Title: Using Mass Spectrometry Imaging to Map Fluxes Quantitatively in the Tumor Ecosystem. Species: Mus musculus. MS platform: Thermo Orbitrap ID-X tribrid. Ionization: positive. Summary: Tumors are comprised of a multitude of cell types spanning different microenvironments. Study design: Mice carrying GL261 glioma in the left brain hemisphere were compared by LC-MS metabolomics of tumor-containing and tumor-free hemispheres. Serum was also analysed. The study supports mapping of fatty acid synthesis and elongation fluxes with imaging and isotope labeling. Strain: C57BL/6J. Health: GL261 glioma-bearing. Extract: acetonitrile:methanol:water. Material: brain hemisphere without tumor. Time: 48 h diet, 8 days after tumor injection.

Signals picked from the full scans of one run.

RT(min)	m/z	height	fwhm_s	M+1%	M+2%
4.89	84.081	3.8e4	10	-	-
4.89	217.155	1.8e4	12	-	-
4.89	114.091	1.4e4	19	-	-
4.89	163.071	1.1e4	10	-	-
4.89	100.112	8.8e3	13	-	-
4.89	123.080	8.6e3	25	-	-
4.89	84.080	7.3e3	13	-	-
4.89	196.097	7.1e3	10	-	-
4.89	276.066	6.4e3	10	-	-
4.89	356.218	5.9e3	10	-	-
4.89	352.171	5.8e3	8	-	-
4.89	163.052	5.5e3	10	-	-
4.89	103.131	4.5e3	35	-	-
4.89	119.083	4.2e3	8	-	-
4.89	552.871	3.7e3	13	-	-
4.89	154.086	3.6e3	44	-	-
4.89	382.876	3.2e3	13	-	-
4.89	188.054	3.2e3	12	-	-
4.89	155.081	3.0e3	10	-	-
4.92	130.085	5.8e4	13	-	-
4.92	194.085	4.2e4	66	9	-
4.92	367.144	3.2e4	12	13	-
4.92	171.110	2.4e4	17	-	-
4.92	119.089	1.8e4	13	-	-
4.92	203.136	1.5e4	10	-	-
4.92	246.079	7.1e3	12	-	-
4.92	551.980	6.7e3	8	-	-
4.92	250.051	5.8e3	48	-	-
4.92	279.101	5.5e3	21	-	-
4.92	234.073	4.7e3	23	-	-
4.92	162.050	4.6e3	8	-	-
4.92	329.174	4.5e3	10	-	-
4.92	379.171	4.1e3	12	-	-
4.92	228.196	3.4e3	52	-	-
4.92	394.207	3.3e3	8	-	-
4.92	790.559	2.9e3	17	-	-
4.92	494.005	2.7e3	8	-	-
4.92	130.966	2.7e3	40	-	-
4.92	258.145	2.6e3	13	-	-
4.96	130.084	2.9e4	8	-	-
4.96	160.095	9.3e3	17	-	-
4.96	192.123	4.7e3	8	-	-
4.96	113.071	3.3e3	27	-	-
4.96	288.144	2.3e3	10	-	-
4.99	240.109	2.8e4	13	13	-
4.99	215.139	1.1e4	12	-	-
4.99	106.052	8.2e3	13	-	-
4.99	176.128	5.8e3	11	-	-
4.99	131.118	5.6e3	25	-	-
4.99	142.086	5.6e3	17	-	-
4.99	117.032	3.7e3	50	-	-
4.99	284.135	3.5e3	8	-	-
5.02	163.054	2.3e4	13	-	-
5.02	117.067	1.1e4	10	-	-
5.02	103.956	9.4e3	29	-	-
5.05	786.164	6.1e4	11	31	7
5.05	80.049	3.5e4	107	-	-
5.05	327.159	1.8e4	11	-	-
5.05	219.019	1.7e4	15	-	-
5.05	141.999	1.3e4	10	-	-
5.05	808.146	8.6e3	11	-	-
5.05	270.120	7.4e3	11	-	-
5.05	194.047	6.8e3	13	-	-
5.05	80.045	5.3e3	10	-	-
5.05	216.123	4.8e3	6	-	-
5.05	456.883	4.7e3	21	-	-
5.05	90.021	4.6e3	15	-	-
5.05	354.202	4.2e3	8	-	-
5.05	112.076	3.7e3	55	-	-
5.05	98.060	3.4e3	59	-	-
5.05	77.013	2.5e3	29	-	-
5.08	116.067	3.9e4	10	-	-
5.08	117.068	2.0e4	8	-	-
5.08	231.134	1.3e4	10	-	-
5.08	145.133	1.1e4	13	-	-
5.08	86.096	8.5e3	17	-	-
5.08	221.017	8.3e3	11	-	-
5.08	103.075	6.9e3	13	-	-
5.08	82.048	4.5e3	15	-	-
5.08	321.165	2.8e3	19	-	-
5.08	217.107	2.7e3	23	-	-
5.08	71.062	2.7e3	8	-	-
5.12	362.121	3.3e4	10	-	-
5.12	198.086	1.5e4	13	-	-
5.12	201.014	1.1e4	15	-	-
5.12	588.111	7.8e3	10	-	-
5.12	116.106	3.2e3	8	-	-
5.12	116.102	2.6e3	11	-	-
5.12	78.009	2.4e3	19	-	-
5.15	269.040	6.7e4	11	-	-
5.15	173.021	3.0e4	8	-	-
5.15	100.076	2.7e4	10	-	-
5.15	98.983	2.2e4	13	-	-
5.15	123.964	2.1e4	25	-	-
5.15	291.022	1.2e4	11	-	-
5.15	116.065	9.9e3	11	-	-
5.15	275.160	9.7e3	10	-	-
5.15	325.035	9.1e3	10	-	-
5.15	347.017	7.3e3	8	-	-
5.15	242.066	6.5e3	8	-	-
5.15	117.076	6.2e3	10	-	-
5.15	234.109	6.0e3	11	-	-
5.15	267.137	4.3e3	10	-	-
5.15	124.087	3.2e3	50	-	-
5.15	131.162	2.8e3	11	-	-
5.18	170.090	2.9e4	8	-	-
5.18	146.079	2.8e4	10	-	-
5.18	153.041	1.8e4	8	-	-
5.18	86.060	1.0e4	8	-	-
5.18	133.063	9.7e3	11	-	-
5.18	247.129	8.2e3	19	-	-
5.18	130.050	7.9e3	10	-	-
5.18	116.037	5.2e3	17	-	-
5.21	100.076	5.0e4	8	-	-
5.21	275.135	4.3e4	10	23	-
5.21	190.107	2.9e4	23	-	-
5.21	344.091	2.8e4	9	-	-
5.21	222.998	2.3e4	11	-	-
5.21	278.993	2.1e4	11	-	-
5.21	393.329	2.0e4	80	14	-
5.21	146.092	1.7e4	10	-	-
5.21	153.054	1.5e4	8	-	-
5.21	134.081	1.5e4	8	-	-
5.21	128.071	1.4e4	10	-	-
5.21	567.191	1.4e4	8	-	-
5.21	145.986	1.4e4	34	-	-
5.21	133.061	1.3e4	10	-	-
5.21	257.124	1.3e4	10	-	-
5.21	203.086	1.3e4	15	-	-
5.21	300.975	1.2e4	9	-	-
5.21	258.109	1.2e4	10	-	-
5.21	147.084	1.0e4	8	-	-
5.21	148.060	7.9e3	10	-	-
5.21	302.207	7.1e3	8	-	-
5.21	120.066	6.0e3	10	-	-
5.21	88.076	6.0e3	25	-	-
5.21	170.117	5.3e3	44	-	-
5.21	115.087	4.8e3	10	-	-
5.24	229.155	3.6e4	15	-	-
5.24	95.060	2.4e4	15	-	-
5.24	126.103	2.2e4	13	-	-
5.24	279.119	1.8e4	13	-	-
5.24	114.091	1.4e4	28	-	-
5.24	102.091	1.3e4	6	-	-
5.24	109.076	1.1e4	9	-	-
5.24	322.055	9.9e3	11	-	-
5.24	176.971	8.1e3	13	-	-
5.24	96.068	6.3e3	8	-	-
5.24	147.984	6.0e3	8	-	-
5.24	261.108	5.5e3	8	-	-
5.24	84.044	5.2e3	19	-	-
5.27	163.109	3.0e4	11	-	-
5.27	143.081	1.3e4	9	-	-
5.27	132.056	8.9e3	17	-	-
5.27	237.911	6.9e3	11	-	-
5.27	152.071	5.8e3	15	-	-
5.34	194.084	4.2e4	19	-	-
5.34	116.143	2.7e4	36	-	-
5.34	162.123	2.4e4	15	-	-
5.34	138.091	2.1e4	15	-	-
5.34	213.095	1.6e4	31	-	-
5.34	291.155	1.4e4	13	-	-
5.34	84.081	9.9e3	20	-	-
5.37	85.028	3.6e4	11	-	-
5.37	121.065	1.9e4	11	-	-
5.40	349.110	4.9e4	9	-	-
5.40	103.038	2.8e4	11	-	-
5.40	95.048	2.0e4	18	-	-
5.40	372.083	1.6e4	9	-	-
5.40	137.060	1.6e4	14	-	-
5.40	83.060	1.1e4	28	-	-
5.43	144.066	5.1e4	11	-	-
5.43	114.066	4.3e4	7	-	-
5.43	274.086	4.2e4	11	-	-
5.43	354.077	2.5e4	7	-	-
5.43	392.112	2.0e4	15	-	-
5.43	369.213	1.9e4	13	-	-
5.43	134.081	1.8e4	15	-	-
5.43	109.065	1.7e4	13	-	-
5.43	158.154	1.7e4	31	-	-
5.43	665.583	1.6e4	46	-	-
5.43	123.100	1.3e4	18	-	-
5.43	93.045	8.9e3	28	-	-
5.46	165.052	5.1e4	15	-	-
5.46	473.177	3.7e4	7	-	-
5.46	190.107	3.4e4	11	-	-
5.46	393.831	1.5e4	24	-	-
5.46	288.203	1.3e4	7	-	-
5.46	80.049	1.2e4	22	-	-
5.49	314.085	6.5e4	11	17	-
5.49	641.202	6.0e4	7	40	-
5.49	123.964	5.0e4	13	-	-
5.49	332.088	4.2e4	7	-	-
5.49	87.044	3.9e4	16	-	-
5.49	103.956	2.4e4	26	-	-
5.49	147.119	2.3e4	14	-	-
5.49	731.606	2.3e4	22	-	-
5.49	112.051	2.2e4	24	-	-
5.49	543.183	2.2e4	13	-	-
5.49	197.044	2.0e4	9	-	-
